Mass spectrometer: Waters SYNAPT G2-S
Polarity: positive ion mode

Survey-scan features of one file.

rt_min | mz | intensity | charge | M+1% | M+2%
6.18 | 125.980 | 2.8e2 | - | - | -
6.18 | 372.266 | 2.7e2 | - | - | -
6.18 | 172.974 | 2.0e2 | - | - | -
6.18 | 195.119 | 1.1e2 | - | - | -
6.19 | 139.983 | 4.2e2 | - | - | -
6.19 | 130.002 | 1.8e2 | - | - | -
6.19 | 307.861 | 1.6e2 | - | - | -
6.19 | 122.054 | 1.1e2 | - | - | -
6.19 | 97.984 | 9.8e1 | - | - | -
6.19 | 184.883 | 9.0e1 | - | - | -
6.20 | 172.128 | 1.9e2 | - | - | -
6.20 | 170.092 | 1.8e2 | - | - | -
6.20 | 179.060 | 1.1e2 | - | - | -
6.20 | 192.157 | 3.4e2 | - | - | -
6.20 | 161.009 | 2.5e2 | - | - | -
6.20 | 130.153 | 1.5e2 | - | - | -
6.20 | 423.229 | 1.5e2 | - | - | -
6.21 | 114.965 | 1.7e2 | - | - | -
6.21 | 317.053 | 1.6e2 | - | - | -
6.21 | 201.883 | 1.5e2 | - | - | -
6.21 | 209.981 | 1.4e2 | - | - | -
6.21 | 131.924 | 1.3e2 | - | - | -
6.21 | 320.208 | 1.1e2 | - | - | -
6.22 | 197.127 | 2.9e2 | - | - | -
6.22 | 214.912 | 2.2e2 | - | - | -
6.22 | 199.177 | 1.6e2 | - | - | -
6.23 | 247.891 | 1.1e2 | - | - | -
6.23 | 131.947 | 1.1e2 | - | - | -
6.24 | 413.276 | 2.3e2 | - | - | -
6.24 | 174.145 | 9.4e1 | - | - | -
6.24 | 383.268 | 8.7e1 | - | - | -
6.25 | 102.006 | 4.4e2 | - | - | -
6.25 | 89.933 | 3.0e2 | - | - | -
6.25 | 284.297 | 9.2e1 | - | - | -
6.25 | 219.052 | 4.0e2 | - | - | -
6.25 | 230.889 | 3.4e2 | - | - | -
6.25 | 94.960 | 2.8e2 | - | - | -
6.25 | 261.131 | 1.9e2 | - | - | -
6.25 | 103.949 | 1.7e2 | - | - | -
6.25 | 279.865 | 1.5e2 | - | - | -
